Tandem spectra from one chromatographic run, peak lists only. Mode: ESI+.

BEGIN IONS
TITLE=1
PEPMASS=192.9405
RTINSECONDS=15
146.9376 17
146.9825 11
160.9136 17
160.9745 4
164.9953 9
165.0346 1
174.9613 10
174.9887 19
175.0429 7
183.8981 11
192.9378 100
END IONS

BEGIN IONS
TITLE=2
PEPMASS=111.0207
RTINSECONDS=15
63.0010 4
74.9311 2
75.0013 4
82.9632 6
88.9493 4
92.9439 7
92.9784 4
93.0124 100
111.0216 58
END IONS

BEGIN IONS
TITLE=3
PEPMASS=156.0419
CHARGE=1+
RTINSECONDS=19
56.9627 24
78.9832 100
81.9451 36
82.0662 18
91.8999 11
94.9318 14
96.0121 39
96.0374 4
98.9763 47
109.9733 27
110.0061 28
112.0504 28
112.9485 29
118.8401 5
119.9517 67
120.9482 14
138.9667 18
156.0428 21
END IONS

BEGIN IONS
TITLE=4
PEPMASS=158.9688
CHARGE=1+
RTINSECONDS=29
51.9412 13
58.9654 6
67.8825 3
68.9811 11
68.9957 14
78.9611 17
90.9726 9
94.9419 4
96.9371 10
96.9860 26
102.9311 17
112.9854 10
121.9656 48
122.9480 42
124.9360 3
134.9480 4
140.9597 100
141.0027 4
END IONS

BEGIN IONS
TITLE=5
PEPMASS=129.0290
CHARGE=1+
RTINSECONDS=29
55.9342 7
56.9424 64
56.9657 9
68.9813 24
72.9355 8
76.9978 3
79.0132 5
83.0070 5
84.9596 35
85.0137 4
88.9533 17
92.9490 12
95.0095 5
97.0029 100
98.0317 8
100.9516 6
109.0241 15
116.9314 9
END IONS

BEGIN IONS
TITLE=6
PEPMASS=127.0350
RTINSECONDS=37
68.9417 4
69.0720 3
79.0104 4
90.9757 5
92.9918 3
95.0069 31
95.0605 1
98.9383 11
108.9842 4
109.0242 33
110.9482 5
127.0338 100
END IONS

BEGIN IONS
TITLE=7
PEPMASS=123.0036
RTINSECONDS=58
75.0005 2
78.9505 3
84.9583 13
86.9637 12
86.9909 7
90.9030 4
94.9615 6
95.0093 57
104.9250 6
104.9681 20
123.0017 100
END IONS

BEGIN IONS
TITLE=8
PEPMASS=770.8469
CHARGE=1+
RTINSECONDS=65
90.9758 15
158.9641 21
226.9500 100
294.9358 10
362.9259 44
362.9718 2
363.9233 2
430.9112 35
498.9015 9
499.8917 2
566.8853 4
634.8738 4
702.8607 3
END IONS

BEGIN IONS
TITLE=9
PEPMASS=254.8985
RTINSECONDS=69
80.9475 100
80.9743 5
196.8673 68
254.8965 67
END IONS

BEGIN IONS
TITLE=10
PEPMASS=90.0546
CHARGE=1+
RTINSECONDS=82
75.4615 4
90.0544 100
END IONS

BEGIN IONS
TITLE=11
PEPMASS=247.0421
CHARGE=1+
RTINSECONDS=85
56.0465 55
56.0821 2
82.9438 5
104.1036 38
114.1351 6
120.0638 26
120.1047 4
120.9620 3
157.8162 10
186.9127 19
229.0295 53
247.0401 100
END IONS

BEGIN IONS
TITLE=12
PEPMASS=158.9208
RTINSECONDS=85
61.0386 8
129.1022 2
158.9215 100
END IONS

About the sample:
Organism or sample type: Mus musculus
Instrument: 6545 Q-TOF LC/MS
Study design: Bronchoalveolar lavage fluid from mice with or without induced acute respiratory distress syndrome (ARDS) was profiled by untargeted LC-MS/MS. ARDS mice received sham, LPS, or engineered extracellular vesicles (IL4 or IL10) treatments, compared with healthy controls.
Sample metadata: treatment: ARDS, engineered EVs (IL4); latitude and longitude as deposited: 40.00 N, 83.02 W; health: ARDS; material: bronchoalveolar lavage fluid; extract: chloroform-methanol-water (1:3:1)
Data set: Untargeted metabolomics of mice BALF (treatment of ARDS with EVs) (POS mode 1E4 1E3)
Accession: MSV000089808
